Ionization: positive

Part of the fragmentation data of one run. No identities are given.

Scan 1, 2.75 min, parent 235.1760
mass/charge|Abund
206.0840|0.187
191.0967|0.228
179.0940|0.622
178.0838|1.000
165.0736|0.889
153.0784|0.189
152.0690|0.268
128.0645|0.389
116.0496|0.201
77.0413|0.185

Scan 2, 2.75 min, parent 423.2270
mass/charge|Abund
423.2267|0.834
321.0649|0.040
311.1717|0.040
260.1068|0.112
259.1029|1.000
257.1222|0.078
243.1085|0.053
215.1114|0.041
175.0774|0.031
147.0488|0.033

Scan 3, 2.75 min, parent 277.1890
mass/charge|Abund
236.1808|0.129
235.1777|1.000
219.1467|0.089
217.1658|0.081
180.1180|0.086
179.1133|0.986
149.9138|0.088
133.9164|0.079
132.9077|0.093
129.0744|0.094

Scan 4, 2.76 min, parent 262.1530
mass/charge|Abund
262.1523|0.283
247.1259|0.287
246.1203|1.000
232.1049|0.135
206.0875|0.030
203.1375|0.152
202.1295|0.046
188.1119|0.046
187.1056|0.146
186.0973|0.097

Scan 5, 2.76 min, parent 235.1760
mass/charge|Abund
205.1093|0.193
181.1057|0.250
179.0898|0.283
178.0825|1.000
166.0787|0.169
165.0756|0.499
153.0770|0.359
152.0662|0.346
141.0757|0.225
128.0654|0.353

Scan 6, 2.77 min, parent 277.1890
mass/charge|Abund
236.1812|0.102
235.1772|1.000
219.1471|0.141
217.1659|0.087
180.1162|0.139
179.1128|0.998
163.0810|0.106
131.0887|0.106
123.0483|0.134
91.0580|0.089

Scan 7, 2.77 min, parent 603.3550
mass/charge|Abund
603.3568|0.182
511.2982|0.089
422.2449|0.069
381.2340|0.183
380.2310|1.000
330.1783|0.120
289.1658|0.054
288.1659|0.287
204.1071|0.105
150.0890|0.038

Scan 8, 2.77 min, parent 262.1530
mass/charge|Abund
262.1520|0.290
247.1263|0.315
246.1206|1.000
232.1046|0.159
206.0882|0.046
203.1366|0.109
187.1050|0.112
186.0973|0.107
173.0892|0.041
146.1027|0.038

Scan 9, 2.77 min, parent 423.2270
mass/charge|Abund
423.2256|0.748
298.1592|0.033
260.1082|0.131
259.1021|1.000
257.1247|0.074
243.1064|0.030
215.1115|0.037
163.0422|0.027
147.0479|0.027
105.0344|0.032

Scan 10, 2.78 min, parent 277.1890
mass/charge|Abund
236.1789|0.123
235.1761|1.000
219.1415|0.120
180.1172|0.107
179.1127|0.955
163.0818|0.086
149.9121|0.150
133.9147|0.137
132.9089|0.123
123.0493|0.089

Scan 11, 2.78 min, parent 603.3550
mass/charge|Abund
603.3547|0.187
512.3051|0.064
511.2925|0.089
422.2467|0.061
381.2320|0.194
380.2310|1.000
330.1813|0.067
289.1703|0.061
288.1667|0.287
204.1083|0.112

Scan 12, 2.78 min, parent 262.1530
mass/charge|Abund
262.1528|0.244
248.1283|0.039
247.1255|0.342
246.1208|1.000
232.1029|0.102
205.0813|0.034
203.1351|0.096
202.1301|0.045
187.1043|0.126
186.0979|0.123

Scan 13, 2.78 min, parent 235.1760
mass/charge|Abund
201.0708|0.247
191.0886|0.584
179.0913|0.424
178.0854|0.990
166.0854|0.311
165.0749|1.000
158.0603|0.243
153.0802|0.427
152.0650|0.309
141.0742|0.383

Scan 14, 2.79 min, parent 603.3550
mass/charge|Abund
603.3569|0.162
585.3428|0.057
511.2909|0.116
422.2394|0.060
381.2342|0.188
380.2314|1.000
330.1789|0.112
288.1661|0.295
286.1895|0.047
204.1053|0.122

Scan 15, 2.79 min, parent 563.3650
mass/charge|Abund
251.1510|0.616
223.1571|0.549
209.1392|0.626
182.1214|1.000
157.1049|0.438
143.0900|0.771
136.1173|0.423
131.0894|0.595
119.0904|0.427
105.0746|0.505

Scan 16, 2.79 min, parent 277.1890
mass/charge|Abund
236.1787|0.105
235.1756|1.000
219.1478|0.132
179.1125|0.638
150.9203|0.174
149.9135|0.174
133.9169|0.275
132.9078|0.348
131.0881|0.105
123.0500|0.134

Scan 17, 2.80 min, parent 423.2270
mass/charge|Abund
423.2274|0.761
311.1724|0.032
299.1745|0.039
261.1115|0.025
260.1057|0.090
259.1028|1.000
257.1230|0.040
215.1111|0.035
147.0478|0.033
105.0367|0.043

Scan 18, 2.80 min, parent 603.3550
mass/charge|Abund
603.3565|0.181
585.3450|0.056
511.2944|0.120
422.2442|0.044
381.2331|0.158
380.2301|1.000
378.2509|0.045
330.1753|0.095
288.1659|0.189
204.1058|0.140

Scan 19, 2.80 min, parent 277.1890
mass/charge|Abund
235.1766|0.673
179.1127|1.000
167.9257|0.234
151.9270|0.175
150.9236|0.190
149.9128|0.434
133.9157|0.606
132.9093|0.578
129.0738|0.183
91.0597|0.164

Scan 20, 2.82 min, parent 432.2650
mass/charge|Abund
193.1088|0.848
182.1153|1.000
179.0924|0.731
169.1091|0.888
160.0808|0.720
157.1032|0.689
143.0930|0.743
141.0753|0.842
129.0737|0.712
117.0734|0.764

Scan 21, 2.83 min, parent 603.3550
mass/charge|Abund
603.3582|0.161
585.3412|0.048
512.2912|0.039
511.2927|0.081
381.2335|0.200
380.2310|1.000
378.2495|0.045
288.1641|0.344
286.1854|0.041
204.1057|0.111

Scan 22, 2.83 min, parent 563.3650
mass/charge|Abund
251.1503|0.604
223.1544|0.576
182.1230|1.000
181.1061|0.616
157.1052|0.534
145.1063|0.652
143.0905|0.840
131.0906|0.592
129.0745|0.557
105.0743|0.540

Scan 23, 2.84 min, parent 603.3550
mass/charge|Abund
603.3565|0.179
511.2961|0.132
422.2387|0.041
381.2336|0.169
380.2299|1.000
378.2505|0.043
330.1799|0.093
288.1667|0.334
286.1878|0.043
204.1068|0.097

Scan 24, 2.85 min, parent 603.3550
mass/charge|Abund
603.3544|0.171
585.3477|0.062
512.2885|0.056
511.2865|0.071
381.2331|0.172
380.2298|1.000
330.1792|0.106
289.1713|0.035
288.1674|0.337
204.1054|0.143

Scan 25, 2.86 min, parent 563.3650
mass/charge|Abund
223.1571|0.665
209.1400|0.721
182.1230|0.949
145.1052|0.913
143.0890|1.000
136.1179|0.629
131.0900|0.535
122.0659|0.545
119.0911|0.558
91.0590|0.549

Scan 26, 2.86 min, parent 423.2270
mass/charge|Abund
423.2250|0.783
388.1072|0.116
304.0082|0.100
299.1688|0.180
291.0019|0.072
275.1317|0.065
260.1078|0.192
259.1033|1.000
175.0780|0.070
147.0502|0.073

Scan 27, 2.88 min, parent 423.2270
mass/charge|Abund
423.2258|0.798
388.1052|0.093
366.8351|0.115
321.0620|0.111
291.0122|0.091
275.1352|0.142
260.1049|0.090
259.1051|1.000
233.1197|0.102
163.0396|0.139

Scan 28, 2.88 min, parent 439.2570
mass/charge|Abund
439.2597|1.000
421.2480|0.123
260.1075|0.209
259.1031|0.958
245.1261|0.166
241.0893|0.094
183.1163|0.096
163.0399|0.102
149.0640|0.190
106.0399|0.163

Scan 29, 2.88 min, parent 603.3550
mass/charge|Abund
603.3553|0.165
511.2903|0.079
381.2320|0.184
380.2290|1.000
378.2487|0.043
330.1735|0.058
289.1697|0.041
288.1672|0.280
286.1884|0.037
204.1044|0.084

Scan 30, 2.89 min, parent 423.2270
mass/charge|Abund
423.2248|1.000
388.1088|0.226
379.1166|0.162
321.0522|0.825
299.1726|0.191
260.1085|0.219
259.1008|0.969
249.0192|0.171
233.1154|0.162
215.1127|0.381

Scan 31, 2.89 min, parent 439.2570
mass/charge|Abund
439.2590|1.000
421.2286|0.068
327.1959|0.103
260.1408|0.067
260.1009|0.081
259.1396|0.069
259.0996|0.656
245.1231|0.116
149.0637|0.114
95.0905|0.092

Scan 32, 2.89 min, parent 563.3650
mass/charge|Abund
251.1513|0.587
223.1554|0.618
209.1382|0.597
182.1236|1.000
181.1079|0.646
174.0977|0.706
145.1049|0.689
143.0916|0.857
131.0900|0.842
105.0736|0.718

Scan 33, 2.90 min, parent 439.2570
mass/charge|Abund
439.2584|1.000
426.1635|0.067
421.2571|0.230
355.1954|0.082
327.1954|0.111
260.1086|0.147
259.1031|0.667
231.1413|0.141
163.0411|0.100
149.0645|0.078

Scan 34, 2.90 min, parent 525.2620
mass/charge|Abund
423.2253|0.046
408.2355|0.278
407.2308|1.000
388.0746|0.031
364.2066|0.027
363.2036|0.123
241.0932|0.027
217.1280|0.026
117.0746|0.046
91.0578|0.038

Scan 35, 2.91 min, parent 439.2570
mass/charge|Abund
439.2567|1.000
421.2534|0.147
421.2320|0.100
403.2369|0.127
259.1030|0.735
246.1083|0.091
163.0788|0.192
149.0622|0.180
147.0413|0.091
119.0925|0.101

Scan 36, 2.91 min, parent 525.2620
mass/charge|Abund
408.2364|0.245
407.2310|1.000
364.2060|0.033
363.2061|0.119
217.1253|0.042
213.0958|0.030
129.0747|0.021
119.0879|0.021
105.0747|0.021
91.0590|0.029

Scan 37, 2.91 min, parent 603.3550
mass/charge|Abund
603.3586|0.229
585.3510|0.087
511.2867|0.137
422.2460|0.068
382.2444|0.114
381.2343|0.221
380.2301|1.000
378.2473|0.082
288.1651|0.400
204.1056|0.104

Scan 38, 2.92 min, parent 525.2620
mass/charge|Abund
408.2344|0.226
407.2299|1.000
364.2024|0.028
363.2054|0.114
241.0896|0.037
217.1287|0.041
131.0904|0.029
117.0752|0.038
105.0740|0.027
91.0578|0.048

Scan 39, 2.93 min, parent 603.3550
mass/charge|Abund
603.3589|0.166
511.2983|0.147
493.2800|0.079
382.2467|0.124
381.2359|0.111
380.2302|1.000
288.1627|0.223
204.1100|0.054
182.1247|0.043
110.0768|0.052

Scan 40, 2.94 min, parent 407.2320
mass/charge|Abund
375.0612|0.209
374.0548|1.000
332.0154|0.219
317.9902|0.251
292.9849|0.564
291.9719|0.530
280.1843|0.221
223.9621|0.279
220.9886|0.214
220.0073|0.214

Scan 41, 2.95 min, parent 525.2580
mass/charge|Abund
423.2262|0.046
408.2360|0.199
407.2307|1.000
363.1989|0.117
217.1246|0.049
213.0988|0.046
167.0913|0.031
143.0896|0.031
107.0527|0.037
93.0750|0.039

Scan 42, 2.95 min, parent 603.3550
mass/charge|Abund
603.3470|0.154
382.2501|0.153
381.2352|0.165
380.2314|1.000
330.1775|0.150
288.1648|0.113
235.1285|0.070
204.1064|0.075
110.0759|0.319
91.0599|0.068

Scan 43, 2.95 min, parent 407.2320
mass/charge|Abund
374.0539|1.000
356.8655|0.098
329.9907|0.080
320.0116|0.084
292.9822|0.503
291.9799|0.088
276.9774|0.100
263.9794|0.184
262.9766|0.088
250.9428|0.143

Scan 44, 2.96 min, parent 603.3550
mass/charge|Abund
603.3602|0.267
382.2422|0.409
381.2355|0.294
380.2271|1.000
288.1680|0.361
235.1261|0.164
234.1533|0.127
204.1070|0.265
110.0761|0.426
93.0510|0.158

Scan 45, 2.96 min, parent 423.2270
mass/charge|Abund
423.2299|0.479
312.2542|0.167
260.1034|0.278
259.1047|1.000
251.0374|0.167
217.1297|0.178
208.9846|0.148
198.7720|0.132
168.1027|0.125
133.0673|0.199

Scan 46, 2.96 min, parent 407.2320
mass/charge|Abund
374.0532|1.000
356.0457|0.135
332.0096|0.103
317.9884|0.140
307.0410|0.088
292.9836|0.507
291.9738|0.160
251.9551|0.114
224.9685|0.087
223.9634|0.165

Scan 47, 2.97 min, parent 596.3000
mass/charge|Abund
409.2363|0.034
408.2325|0.233
407.2301|1.000
241.0910|0.048
217.1288|0.051
212.0610|0.182

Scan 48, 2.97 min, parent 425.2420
mass/charge|Abund
425.2396|1.000
321.0645|0.122
311.3131|0.261
305.0858|0.448
291.0746|0.323
213.0814|0.181
210.0018|0.126
181.0566|0.173
95.0890|0.261
81.0748|0.122

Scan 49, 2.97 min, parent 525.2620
mass/charge|Abund
409.2410|0.038
408.2328|0.192
407.2312|1.000
363.2059|0.122
213.0945|0.056
143.0885|0.033
131.0901|0.034
105.0744|0.046
93.0696|0.037
79.0561|0.032

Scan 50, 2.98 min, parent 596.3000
mass/charge|Abund
409.2389|0.032
408.2343|0.215
407.2300|1.000
241.0909|0.062
217.1284|0.056
212.0598|0.182
141.0212|0.021

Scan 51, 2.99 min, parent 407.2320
mass/charge|Abund
374.0544|1.000
329.9999|0.123
317.9905|0.131
305.9862|0.156
292.9821|0.532
291.9734|0.143
224.9603|0.093
223.9577|0.144
139.9788|0.127
95.0853|0.093

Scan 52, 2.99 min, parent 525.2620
mass/charge|Abund
409.2373|0.036
408.2349|0.235
407.2309|1.000
363.2017|0.121
217.1271|0.034
181.1026|0.027
129.0709|0.023
117.0750|0.035
105.0747|0.040
91.0593|0.040

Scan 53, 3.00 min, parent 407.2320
mass/charge|Abund
407.2296|0.125
374.0543|1.000
363.2073|0.126
320.0040|0.172
317.9911|0.157
292.9810|0.499
291.9763|0.147
251.9539|0.139
232.0055|0.121
224.9655|0.152

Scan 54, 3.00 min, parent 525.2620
mass/charge|Abund
409.2383|0.024
408.2357|0.259
407.2305|1.000
364.2137|0.033
363.2008|0.126
217.1274|0.041
181.1084|0.022
155.0914|0.023
117.0748|0.032
91.0567|0.037

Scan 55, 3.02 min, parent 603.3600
mass/charge|Abund
603.3527|0.160
587.3665|0.070
513.2945|0.096
424.2615|0.072
382.2492|0.420
381.2344|0.222
380.2311|1.000
378.2452|0.081
288.1640|0.200
204.1053|0.215

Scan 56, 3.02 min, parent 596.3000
mass/charge|Abund
408.2340|0.251
407.2312|1.000
241.0912|0.060
217.1271|0.051
213.0961|0.022
212.0594|0.119
117.0734|0.025

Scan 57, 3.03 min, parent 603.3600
mass/charge|Abund
603.3565|0.249
585.3333|0.103
511.2987|0.074
383.2514|0.107
382.2415|0.508
381.2196|0.202
380.2288|1.000
288.1693|0.170
204.1081|0.103
186.0972|0.084

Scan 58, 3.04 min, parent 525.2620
mass/charge|Abund
408.2328|0.257
407.2310|1.000
364.2033|0.024
363.2030|0.139
243.1116|0.022
217.1311|0.031
131.0902|0.024
117.0741|0.032
105.0736|0.028
91.0598|0.026

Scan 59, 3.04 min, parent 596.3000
mass/charge|Abund
408.2387|0.114
407.2302|1.000
389.2199|0.020
296.8795|0.024
242.1012|0.033
241.0962|0.037
217.1287|0.044
212.0613|0.178
145.1066|0.021
119.0939|0.022

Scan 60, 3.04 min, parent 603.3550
mass/charge|Abund
603.3513|0.151
511.2921|0.148
422.2313|0.066
383.2557|0.066
382.2424|0.346
381.2404|0.213
380.2307|1.000
378.2529|0.114
288.1626|0.186
204.1043|0.232

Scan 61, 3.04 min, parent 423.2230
mass/charge|Abund
423.2250|1.000
347.8362|0.351
260.1046|0.266
259.1039|0.907
220.0113|0.347
216.1290|0.413
165.0734|0.340
149.0632|0.541
105.0760|0.328
91.0555|0.301

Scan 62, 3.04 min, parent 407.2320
mass/charge|Abund
374.0939|1.000
374.0563|0.559
317.9854|0.187
305.9954|0.268
292.0070|0.191
291.0031|0.880
219.0146|0.423
166.9901|0.159
159.1133|0.166
93.0385|0.159

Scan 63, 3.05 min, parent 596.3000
mass/charge|Abund
408.2335|0.157
407.2307|1.000
241.0933|0.073
232.0892|0.026
217.1248|0.027
212.0612|0.138
150.0852|0.030
143.0922|0.030
141.0170|0.042
91.0575|0.029

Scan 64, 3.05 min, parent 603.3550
mass/charge|Abund
603.3513|0.214
511.2929|0.166
422.2378|0.144
382.2449|0.387
381.2438|0.195
381.2198|0.112
380.2285|1.000
288.1671|0.279
286.1872|0.115
204.1066|0.225

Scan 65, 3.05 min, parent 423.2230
mass/charge|Abund
423.2240|0.357
380.2100|0.120
313.1810|0.113
301.1726|0.165
288.1498|0.225
259.1042|1.000
143.0915|0.144
133.0703|0.158
130.0699|0.167
105.0779|0.159

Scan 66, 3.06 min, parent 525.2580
mass/charge|Abund
423.2195|0.042
408.2325|0.267
407.2301|1.000
363.2032|0.179
241.0923|0.043
217.1279|0.049
155.0911|0.049
119.0882|0.030
117.0757|0.040
93.0715|0.041

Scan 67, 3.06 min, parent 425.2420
mass/charge|Abund
425.2402|1.000
350.8259|0.066
314.1927|0.084
313.1876|0.174
300.1865|0.076
284.0650|0.065
260.1062|0.118
259.1382|0.100
259.1034|0.323
145.1022|0.085

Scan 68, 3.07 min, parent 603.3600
mass/charge|Abund
603.3521|0.206
511.2949|0.115
422.2353|0.043
382.2462|0.179
381.2314|0.184
380.2298|1.000
378.2531|0.095
288.1639|0.214
204.1059|0.156
164.1159|0.080

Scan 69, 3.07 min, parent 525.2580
mass/charge|Abund
485.2998|0.040
423.2263|0.089
408.2349|0.259
407.2306|1.000
363.2039|0.135
217.1265|0.039
213.0946|0.052
155.0866|0.058
79.0574|0.038
78.0465|0.053

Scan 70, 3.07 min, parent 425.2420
mass/charge|Abund
425.2440|1.000
305.0943|0.128
260.1041|0.139
259.1455|0.120
259.1050|0.929
239.1194|0.090
231.1402|0.078
215.1092|0.080
186.1957|0.084
123.0951|0.152

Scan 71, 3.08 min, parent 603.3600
mass/charge|Abund
603.3543|0.141
422.2319|0.056
382.2392|0.085
381.2332|0.143
380.2279|1.000
330.1754|0.049
289.1691|0.049
288.1644|0.217
270.1515|0.050
204.1059|0.108

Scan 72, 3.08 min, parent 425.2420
mass/charge|Abund
425.2380|1.000
313.1894|0.085
259.1435|0.073
259.1035|0.800
241.0855|0.097
231.1143|0.069
217.1221|0.101
209.9915|0.064
205.0896|0.069
163.0781|0.071

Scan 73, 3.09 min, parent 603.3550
mass/charge|Abund
603.3561|0.138
585.3470|0.082
511.2939|0.099
382.2365|0.075
381.2318|0.220
380.2324|1.000
378.2485|0.061
288.1655|0.345
286.1898|0.056
204.1060|0.146

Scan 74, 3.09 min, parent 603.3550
mass/charge|Abund
603.3565|0.194
511.2950|0.113
382.2457|0.048
381.2342|0.228
380.2311|1.000
378.2481|0.042
330.1777|0.059
289.1662|0.049
288.1675|0.195
204.1074|0.124

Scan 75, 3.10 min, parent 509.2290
mass/charge|Abund
406.2186|0.158
405.2146|1.000
241.0900|0.096
215.1129|0.106
155.0917|0.080
131.0898|0.104
129.0748|0.106
107.0527|0.081
93.0747|0.109
91.0570|0.085

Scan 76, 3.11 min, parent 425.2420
mass/charge|Abund
425.2435|1.000
407.2317|0.063
300.1835|0.057
260.1009|0.066
259.1351|0.060
259.1022|0.419
241.0894|0.071
217.1273|0.154
213.0962|0.079
205.0900|0.053

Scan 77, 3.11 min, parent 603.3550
mass/charge|Abund
603.3568|0.194
585.3402|0.054
511.2957|0.114
422.2419|0.041
381.2347|0.175
380.2292|1.000
378.2542|0.048
289.1724|0.058
288.1653|0.286
204.1067|0.093

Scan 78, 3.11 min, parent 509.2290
mass/charge|Abund
406.2169|0.171
405.2148|1.000
241.0926|0.133
143.0905|0.084
131.0901|0.098
129.0720|0.086
117.0735|0.094
107.0553|0.118
105.0749|0.107
93.0763|0.099

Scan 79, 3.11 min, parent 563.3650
mass/charge|Abund
251.1489|0.688
223.1550|0.755
182.1225|1.000
181.1086|0.556
145.1056|0.564
143.0912|0.546
136.1181|0.647
129.0744|0.640
105.0740|0.589
91.0585|0.683

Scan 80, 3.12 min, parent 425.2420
mass/charge|Abund
425.2413|1.000
407.2317|0.073
407.2114|0.048
313.1835|0.068
260.1082|0.106
259.1023|0.715
243.1035|0.073
242.0946|0.047
241.0941|0.110
217.1277|0.090

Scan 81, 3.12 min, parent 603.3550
mass/charge|Abund
603.3585|0.135
585.3434|0.059
511.2931|0.067
422.2377|0.068
381.2345|0.203
380.2310|1.000
378.2547|0.042
330.1792|0.072
288.1657|0.224
204.1065|0.133

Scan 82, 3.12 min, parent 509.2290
mass/charge|Abund
407.2270|0.125
406.2194|0.202
405.2166|1.000
215.1111|0.129
149.1007|0.099
129.0743|0.130
117.0762|0.118
107.0538|0.099
105.0728|0.112
91.0589|0.126

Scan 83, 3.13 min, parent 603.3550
mass/charge|Abund
603.3567|0.195
511.2882|0.098
422.2392|0.039
381.2310|0.159
380.2304|1.000
378.2484|0.040
330.1757|0.061
289.1695|0.041
288.1664|0.342
204.1057|0.131

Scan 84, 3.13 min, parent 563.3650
mass/charge|Abund
223.1539|0.839
209.1412|0.754
188.1100|0.623
182.1230|0.974
181.1075|0.731
171.1208|0.715
160.0836|0.702
145.1049|1.000
143.0910|0.979
129.0751|0.664

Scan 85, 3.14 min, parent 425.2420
mass/charge|Abund
425.2425|1.000
301.1897|0.046
261.1091|0.065
260.1094|0.103
259.1392|0.044
259.1028|0.471
241.0931|0.107
231.1042|0.062
217.1278|0.120
205.0923|0.071

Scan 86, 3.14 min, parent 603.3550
mass/charge|Abund
603.3557|0.160
585.3433|0.067
511.2815|0.078
422.2444|0.072
381.2325|0.199
380.2299|1.000
330.1718|0.105
288.1640|0.248
204.1075|0.124
172.0816|0.042

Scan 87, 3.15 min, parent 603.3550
mass/charge|Abund
603.3510|0.168
585.3412|0.068
511.2896|0.062
382.2390|0.062
381.2316|0.278
380.2296|1.000
378.2490|0.057
330.1761|0.064
288.1653|0.270
204.1048|0.116

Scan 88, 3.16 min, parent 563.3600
mass/charge|Abund
251.1498|0.737
212.1108|0.637
209.1377|1.000
183.1249|0.631
182.1217|0.955
174.0978|0.808
145.1066|0.700
143.0902|0.647
117.0740|0.625
105.0750|0.677

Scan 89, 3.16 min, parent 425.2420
mass/charge|Abund
425.2415|1.000
321.0621|0.289
313.1853|0.112
287.0737|0.085
264.9960|0.107
260.1065|0.094
259.1018|0.675
217.1266|0.092
163.0766|0.111
95.0890|0.097

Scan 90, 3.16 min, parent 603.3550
mass/charge|Abund
603.3543|0.233
585.3365|0.107
511.2903|0.185
422.2448|0.056
381.2256|0.181
380.2293|1.000
378.2658|0.059
330.1767|0.095
288.1615|0.397
204.1051|0.204

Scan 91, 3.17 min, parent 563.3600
mass/charge|Abund
209.1393|0.534
182.1193|1.000
181.1063|0.587
174.0995|0.449
155.0904|0.596
145.1080|0.619
143.0900|0.632
136.1167|0.400
105.0742|0.718
91.0566|0.452

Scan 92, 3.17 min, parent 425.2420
mass/charge|Abund
425.2404|1.000
362.0832|0.088
321.0620|0.220
313.1864|0.097
287.0762|0.072
260.1036|0.062
259.1378|0.089
259.1026|0.675
217.1258|0.096
205.0908|0.099

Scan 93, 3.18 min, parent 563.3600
mass/charge|Abund
251.1515|0.402
223.1575|0.327
182.1230|0.604
181.1066|0.365
157.1102|0.344
145.1073|0.370
143.0912|1.000
136.1184|0.413
128.0670|0.432
119.0887|0.423

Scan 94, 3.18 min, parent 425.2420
mass/charge|Abund
425.2415|1.000
321.0633|0.161
313.1855|0.108
260.1060|0.095
259.1390|0.098
259.1031|0.797
231.1415|0.081
231.1087|0.063
217.1304|0.070
205.0917|0.065

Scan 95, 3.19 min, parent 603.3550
mass/charge|Abund
585.3431|0.108
512.2881|0.097
422.2320|0.154
386.0625|0.112
381.2424|0.113
380.2292|1.000
330.1793|0.199
288.1662|0.447
204.1043|0.218
159.0826|0.101

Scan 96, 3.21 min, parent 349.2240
mass/charge|Abund
179.0889|0.631
178.0834|0.558
167.0895|0.799
165.0764|0.689
155.0900|1.000
153.0744|0.659
141.0766|0.709
129.0754|0.672
105.0743|0.671
91.0572|0.754

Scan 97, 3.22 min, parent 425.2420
mass/charge|Abund
425.2390|1.000
321.0626|0.092
313.1856|0.128
301.1822|0.051
300.1772|0.062
260.1050|0.105
259.1400|0.114
259.1025|0.734
231.1410|0.081
205.0905|0.090

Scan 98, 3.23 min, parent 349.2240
mass/charge|Abund
181.1070|0.514
179.0910|0.685
167.0912|0.811
165.0747|1.000
155.0910|0.779
153.0756|0.563
131.0898|0.550
129.0734|0.799
128.0658|0.517
91.0587|0.536

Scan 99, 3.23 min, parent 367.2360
mass/charge|Abund
165.0757|0.529
155.0913|0.919
153.0746|0.526
141.0751|0.458
129.0747|0.916
128.0669|0.581
117.0742|0.729
115.0593|0.476
105.0745|0.921
91.0581|1.000

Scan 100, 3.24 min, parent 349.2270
mass/charge|Abund
193.1072|0.566
179.0909|0.743
167.0909|0.641
165.0759|1.000
155.0906|0.911
153.0763|0.878
141.0746|0.730
129.0743|0.985
105.0740|0.564
91.0584|0.742

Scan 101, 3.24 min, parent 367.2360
mass/charge|Abund
165.0758|0.480
155.0912|0.823
153.0758|0.435
141.0742|0.371
129.0741|1.000
128.0671|0.440
117.0738|0.527
115.0583|0.397
105.0745|0.985
91.0582|0.877

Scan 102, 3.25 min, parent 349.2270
mass/charge|Abund
179.0916|0.780
178.0837|0.634
167.0917|0.679
165.0750|0.991
155.0908|1.000
153.0740|0.638
141.0750|0.906
129.0740|0.727
128.0673|0.669
105.0746|0.698

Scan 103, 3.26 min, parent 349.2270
mass/charge|Abund
179.0900|0.541
178.0827|0.492
167.0915|0.802
165.0743|1.000
155.0903|0.919
153.0746|0.752
141.0767|0.419
129.0756|0.694
128.0691|0.645
91.0593|0.636

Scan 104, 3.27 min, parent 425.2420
mass/charge|Abund
425.2426|1.000
313.1891|0.089
300.1801|0.042
260.1083|0.089
259.1412|0.103
259.1033|0.713
231.1442|0.091
231.1075|0.049
217.1293|0.044
205.0901|0.085

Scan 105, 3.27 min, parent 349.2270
mass/charge|Abund
182.1126|0.362
181.1081|0.577
179.0896|0.441
165.0756|0.931
155.0898|1.000
141.0742|0.734
129.0735|0.683
119.0922|0.373
105.0733|0.478
91.0580|0.479

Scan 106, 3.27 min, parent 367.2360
mass/charge|Abund
165.0767|0.444
155.0910|0.695
141.0739|0.421
131.0898|0.364
129.0735|0.658
128.0663|0.441
117.0732|0.474
115.0592|0.388
105.0735|1.000
91.0587|0.884

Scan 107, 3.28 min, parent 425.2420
mass/charge|Abund
425.2401|1.000
321.0614|0.129
313.1866|0.101
260.1021|0.076
259.1370|0.072
259.1014|0.602
231.1405|0.081
217.1264|0.063
205.0914|0.059
163.0777|0.035

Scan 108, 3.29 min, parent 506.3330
mass/charge|Abund
506.3341|1.000
405.2119|0.069
392.2549|0.043
392.2206|0.034
364.2564|0.033
308.1322|0.125
290.1216|0.097
266.1125|0.074
137.0746|0.696
133.0688|0.044

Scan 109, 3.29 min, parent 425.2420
mass/charge|Abund
425.2419|1.000
321.0642|0.126
314.1935|0.075
313.1869|0.077
264.9897|0.050
260.1071|0.063
259.1031|0.783
231.1346|0.047
205.0899|0.059
95.0895|0.049

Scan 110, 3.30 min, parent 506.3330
mass/charge|Abund
506.3338|1.000
405.2115|0.025
392.2555|0.055
365.2581|0.025
364.2551|0.040
309.1285|0.042
308.1328|0.084
290.1202|0.035
248.1082|0.028
137.0733|0.452

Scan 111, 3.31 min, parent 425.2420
mass/charge|Abund
425.2406|1.000
362.0944|0.065
322.0628|0.105
321.0602|0.247
313.1853|0.087
287.0762|0.064
264.9852|0.090
259.1397|0.094
259.1011|0.632
217.1277|0.074

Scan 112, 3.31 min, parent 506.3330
mass/charge|Abund
506.3357|1.000
393.2584|0.022
392.2512|0.068
364.2606|0.049
308.1311|0.106
290.1182|0.079
266.1226|0.022
248.1099|0.028
138.0761|0.030
137.0743|0.424

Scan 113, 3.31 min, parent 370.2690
mass/charge|Abund
305.8761|0.221
287.8646|0.272
225.1237|0.341
224.1223|0.433
182.0719|0.235
168.0531|0.929
154.0421|0.255
140.0225|1.000
126.0082|0.573
119.0898|0.212

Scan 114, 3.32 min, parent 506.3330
mass/charge|Abund
506.3341|1.000
488.3209|0.034
392.2529|0.079
364.2564|0.081
308.1304|0.108
290.1248|0.034
253.9962|0.027
248.1089|0.025
194.0473|0.029
137.0744|0.457

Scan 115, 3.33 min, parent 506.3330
mass/charge|Abund
506.3339|1.000
392.2510|0.075
364.2552|0.024
309.1333|0.023
308.1266|0.132
290.1225|0.045
266.1207|0.028
248.1063|0.038
138.0753|0.042
137.0736|0.454

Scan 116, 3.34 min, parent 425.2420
mass/charge|Abund
425.2438|1.000
390.1075|0.157
388.1038|0.310
321.0671|0.258
301.1892|0.182
291.0004|0.254
260.1112|0.172
259.1032|0.603
231.1448|0.181
219.0094|0.198

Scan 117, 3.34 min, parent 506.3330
mass/charge|Abund
506.3353|1.000
488.3243|0.024
392.2529|0.024
365.2489|0.025
364.2614|0.069
308.1280|0.103
290.1203|0.033
266.1220|0.062
138.0804|0.036
137.0744|0.294

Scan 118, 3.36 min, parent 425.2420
mass/charge|Abund
425.2427|1.000
389.1113|0.185
388.1071|0.257
362.0875|0.198
321.0654|0.219
305.0223|0.177
304.0058|0.202
291.0024|0.214
264.9895|0.183
259.1025|0.560
